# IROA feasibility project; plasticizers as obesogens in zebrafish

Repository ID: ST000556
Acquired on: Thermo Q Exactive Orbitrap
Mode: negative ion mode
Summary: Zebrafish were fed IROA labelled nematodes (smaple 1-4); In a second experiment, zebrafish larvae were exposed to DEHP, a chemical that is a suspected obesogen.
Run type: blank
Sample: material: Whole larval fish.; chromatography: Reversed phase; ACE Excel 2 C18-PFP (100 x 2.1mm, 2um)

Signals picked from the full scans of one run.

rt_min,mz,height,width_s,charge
8.07,331.139,2.0e4,4,-
8.07,316.946,3.1e4,25,-
8.07,183.066,1.7e4,3,-
8.08,130.965,1.7e4,27,-
8.08,378.919,3.0e4,25,-
8.08,112.979,1.7e4,6,-
8.08,159.979,1.6e4,26,-
8.09,310.930,6.5e4,25,-
8.09,243.087,1.9e4,4,-
8.09,160.976,1.6e4,27,-
8.09,164.102,5.4e4,3,-
8.10,280.967,4.0e4,3,-
8.10,248.960,8.9e4,26,1
8.10,112.989,5.4e4,5,-
8.10,129.976,4.8e4,27,-
8.11,154.974,1.9e4,34,-
8.11,349.064,2.3e4,2,-
8.11,127.076,1.2e5,2,1
8.11,171.067,1.1e5,2,1
8.11,92.025,6.4e4,2,-
8.11,354.076,5.7e4,3,-
8.11,98.024,5.2e4,6,-
8.11,239.055,3.3e4,3,-
8.11,227.092,2.8e4,2,-
8.11,402.082,2.2e4,3,-
8.11,118.041,2.0e4,7,-
8.11,287.114,1.9e4,3,-
8.11,107.044,1.9e4,28,-
8.11,303.079,1.8e4,2,-
8.12,340.113,1.7e5,2,-
8.12,332.096,7.8e4,2,1
8.12,276.060,7.6e4,2,1
8.12,308.102,6.4e4,2,-
8.12,72.993,5.9e4,7,-
8.12,483.213,3.9e4,1,-
8.12,330.082,3.5e4,2,-
8.12,163.063,3.5e4,84,-
8.12,157.051,2.9e4,3,-
8.12,285.083,2.4e4,2,-
8.12,216.087,2.4e4,2,-
8.12,151.063,1.7e4,2,-
8.12,91.026,1.6e4,65,-
8.12,437.210,1.8e5,1,1
8.12,254.079,1.6e5,2,-
8.12,271.122,1.6e5,2,-
8.12,491.235,1.5e5,1,1
8.12,499.253,1.4e5,1,1
8.12,467.210,1.2e5,2,1
8.12,348.058,1.1e5,2,-
8.12,124.077,8.1e4,2,-
8.12,444.225,7.4e4,2,-
8.12,203.092,6.5e4,2,-
8.12,179.111,6.3e4,2,-
8.12,529.181,5.0e4,2,1
8.12,256.074,4.9e4,2,-
8.12,116.051,4.7e4,2,-
8.12,254.115,4.2e4,1,-
8.12,174.111,3.7e4,2,-
8.12,513.215,3.7e4,1,-
8.12,521.233,3.6e4,2,-
8.12,225.761,2.9e4,2,-
8.12,372.051,2.9e4,3,-
8.12,459.192,2.7e4,1,-
8.12,300.083,2.6e4,2,-
8.12,710.305,2.6e4,1,-
8.12,498.249,2.5e4,1,-
8.12,338.096,2.4e4,2,-
8.12,257.103,2.4e4,3,-
8.12,172.096,2.1e4,2,-
8.12,242.114,1.7e4,2,-
8.12,257.079,1.6e4,1,-
8.13,452.245,1.4e5,1,-
8.13,475.229,1.2e5,2,-
8.13,181.126,1.1e5,2,-
8.13,537.198,6.3e4,2,-
8.13,227.115,4.6e4,2,-
8.13,543.217,4.2e4,2,-
8.13,93.007,3.9e4,97,-
8.13,322.106,3.1e4,2,-
8.13,187.062,2.9e4,3,-
8.13,318.130,2.3e4,2,-
8.13,305.161,2.3e4,2,-
8.13,474.223,2.2e4,2,-
8.13,132.995,2.2e4,2,-
8.13,246.097,2.0e4,1,-
8.13,536.197,2.0e4,2,-
8.13,152.100,1.7e4,2,-
8.13,293.103,1.3e5,2,-
8.13,224.113,5.7e4,2,-
8.13,226.472,3.6e4,2,-
8.13,261.092,3.3e4,2,-
8.13,535.196,3.3e4,2,-
8.13,355.075,2.8e4,2,-
8.13,319.139,2.2e4,3,-
8.13,605.185,1.9e4,2,-
8.13,346.078,1.8e4,2,-
8.13,724.336,1.7e4,1,-
8.13,303.145,1.7e4,3,-
8.13,718.318,1.6e4,1,-
8.13,284.079,1.7e5,2,-
8.13,362.095,1.4e5,3,-
8.13,424.066,5.0e4,3,-
8.13,352.065,3.9e4,2,-
8.13,226.474,3.2e4,3,-
8.13,416.048,2.1e4,3,-
8.13,346.047,2.0e4,3,-
8.13,94.925,1.9e4,25,-
8.14,255.087,1.1e5,2,1
8.14,92.007,8.9e4,26,-
8.14,311.097,4.1e4,2,-
8.14,169.050,3.3e4,2,-
8.14,92.928,2.3e4,33,-
8.14,185.028,2.2e4,2,-
8.14,430.081,1.8e4,2,-
8.14,92.025,5.8e4,1,-
8.14,119.947,4.2e4,10,-
8.15,129.976,5.2e4,22,-
8.15,84.990,4.1e4,22,-
8.15,283.081,2.5e4,1,-
8.15,177.095,2.3e4,2,-
8.15,112.979,1.9e4,4,-
8.15,164.957,6.5e4,50,-
8.15,197.963,2.7e4,21,-
8.16,213.964,6.5e4,2,1
8.17,104.954,6.2e4,50,-
8.18,226.966,1.8e4,21,-
8.19,164.927,1.8e5,23,-
8.19,112.989,5.0e4,5,-
8.19,233.006,3.2e4,2,1
8.19,331.139,2.4e4,3,1
8.20,279.100,2.0e4,2,-
8.20,264.107,1.3e5,2,1
8.20,289.129,4.4e4,2,1
8.20,185.082,4.1e4,2,1
8.21,302.135,1.7e5,2,-
8.21,294.118,7.3e4,2,1
8.21,340.113,3.5e4,2,-
8.21,271.120,3.5e4,3,-
8.21,370.124,2.3e4,2,-
8.21,332.094,1.7e4,2,1
8.21,190.991,1.6e5,3,2
8.21,215.092,9.4e4,3,1
8.21,273.098,3.1e4,3,-
8.21,301.132,1.6e4,2,-
8.22,240.928,2.0e4,21,-
8.23,168.145,4.0e4,2,-
8.24,72.992,3.4e4,9,-
8.24,98.024,3.8e4,18,-
8.25,186.113,1.8e5,2,1
8.25,92.025,5.7e4,4,-
8.25,145.087,5.0e4,2,-
8.26,229.107,5.3e4,3,1
8.26,164.102,1.1e5,3,-
8.26,240.135,3.7e4,2,-
8.27,112.979,1.6e4,5,-
8.27,241.108,1.6e4,3,-
8.28,258.916,1.8e4,21,-
8.29,310.930,6.7e4,21,-
8.29,92.025,5.7e4,2,-
8.30,255.087,4.7e4,2,1
8.30,243.124,2.6e4,2,-
8.30,446.906,1.6e4,20,-
8.30,190.928,1.3e5,23,-
8.30,112.989,5.4e4,7,-
8.30,316.947,3.3e4,21,-
8.30,287.114,1.9e4,3,-
8.30,440.888,1.6e4,20,-
8.31,257.104,4.6e4,3,1
8.31,114.990,3.2e4,51,-
8.32,306.920,1.7e4,19,-
8.32,293.079,1.6e4,2,-
8.32,92.025,6.1e4,7,-
8.33,331.139,2.7e4,2,1
8.33,130.965,1.6e4,21,-
8.33,304.914,6.8e4,21,-
8.33,166.924,5.8e4,22,-
8.34,180.973,1.6e5,22,-
8.34,170.944,2.5e4,22,-
8.34,247.119,5.8e4,2,1
8.35,372.902,2.1e4,21,-
8.36,378.919,4.0e4,20,-
8.36,238.931,2.3e4,21,-
8.36,128.959,1.9e4,23,-
8.37,146.939,1.0e5,22,-
8.37,159.066,3.8e4,3,-
8.37,178.948,5.9e4,50,-
8.38,127.076,1.7e4,4,-
8.39,102.956,1.6e5,50,-
8.39,189.078,1.9e4,5,-
8.40,317.123,7.2e4,3,1
8.40,90.998,2.1e4,9,-
8.41,215.092,3.8e4,3,-
8.42,185.082,4.9e4,3,1
8.43,217.108,3.2e4,3,-
8.43,95.025,2.4e4,6,-
8.43,329.160,2.1e4,4,-
8.43,207.012,1.9e4,2,-
8.43,232.915,3.3e4,21,-
8.43,176.952,2.0e4,23,-
8.44,92.025,5.6e4,3,-
